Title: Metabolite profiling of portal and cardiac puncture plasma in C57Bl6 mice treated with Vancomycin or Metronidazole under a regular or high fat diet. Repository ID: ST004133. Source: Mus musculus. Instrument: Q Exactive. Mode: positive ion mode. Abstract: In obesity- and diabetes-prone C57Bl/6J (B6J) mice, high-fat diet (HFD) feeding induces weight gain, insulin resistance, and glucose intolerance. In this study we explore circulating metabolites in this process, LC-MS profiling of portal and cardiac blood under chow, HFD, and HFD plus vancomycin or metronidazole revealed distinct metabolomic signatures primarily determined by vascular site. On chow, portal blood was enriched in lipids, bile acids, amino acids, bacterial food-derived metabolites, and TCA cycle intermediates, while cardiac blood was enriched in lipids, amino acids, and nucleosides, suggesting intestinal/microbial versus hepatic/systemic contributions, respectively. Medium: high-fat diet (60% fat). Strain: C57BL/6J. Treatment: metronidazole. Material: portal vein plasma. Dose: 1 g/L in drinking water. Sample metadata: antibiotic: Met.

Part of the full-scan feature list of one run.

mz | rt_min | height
79.021 | 14.35 | 2.2e6
102.127 | 14.35 | 8.1e5
163.132 | 14.35 | 7.0e5
79.021 | 14.37 | 2.1e6
118.064 | 14.37 | 1.8e5
79.021 | 14.38 | 2.1e6
100.075 | 14.38 | 1.8e5
163.132 | 14.41 | 6.9e5
75.099 | 14.49 | 3.1e5
79.021 | 14.55 | 2.0e6
171.148 | 14.57 | 5.0e5
79.021 | 14.59 | 2.1e6
100.075 | 14.59 | 1.9e5
75.099 | 14.64 | 3.0e5
100.075 | 14.70 | 1.8e5
79.021 | 14.72 | 1.9e6
163.132 | 14.75 | 7.1e5
79.021 | 14.76 | 2.0e6
79.021 | 14.79 | 1.8e6
75.099 | 14.82 | 3.1e5
79.021 | 14.82 | 2.0e6
163.132 | 14.85 | 7.1e5
75.100 | 14.90 | 2.7e5
102.127 | 14.97 | 7.5e5
171.148 | 14.98 | 5.0e5
79.021 | 15.00 | 1.8e6
79.021 | 15.01 | 1.9e6
79.021 | 15.03 | 1.9e6
102.127 | 15.04 | 7.3e5
125.986 | 15.10 | 6.7e5
141.958 | 15.10 | 6.3e5
75.099 | 15.11 | 2.4e5
79.021 | 15.13 | 1.9e6
163.132 | 15.14 | 7.0e5
79.021 | 15.19 | 1.9e6
75.099 | 15.19 | 3.1e5
206.151 | 15.21 | 9.4e5
102.127 | 15.21 | 7.6e5
75.099 | 15.22 | 2.9e5
102.127 | 15.24 | 7.2e5
79.021 | 15.24 | 1.9e6
75.099 | 15.26 | 3.1e5
75.099 | 15.29 | 3.2e5
118.064 | 15.29 | 1.7e5
79.021 | 15.30 | 1.8e6
102.127 | 15.32 | 7.2e5
125.986 | 15.34 | 6.8e5
79.021 | 15.39 | 1.8e6
75.099 | 15.40 | 3.1e5
79.021 | 15.47 | 1.7e6
75.099 | 15.47 | 2.8e5
125.986 | 15.47 | 6.6e5
79.021 | 15.49 | 1.8e6
102.127 | 15.52 | 7.2e5
79.021 | 15.58 | 1.6e6
125.986 | 15.60 | 6.4e5
141.958 | 15.65 | 6.1e5
125.986 | 15.69 | 6.4e5
79.021 | 15.74 | 1.8e6
75.100 | 15.77 | 2.7e5
79.021 | 15.81 | 1.7e6
102.127 | 15.83 | 7.4e5
118.064 | 15.85 | 1.7e5
75.100 | 15.87 | 2.4e5
79.021 | 15.88 | 1.7e6
182.984 | 15.90 | 1.4e6
75.099 | 15.92 | 3.1e5
79.021 | 15.94 | 1.6e6
75.099 | 15.94 | 2.9e5
144.981 | 15.95 | 2.6e5
79.021 | 15.97 | 1.5e6
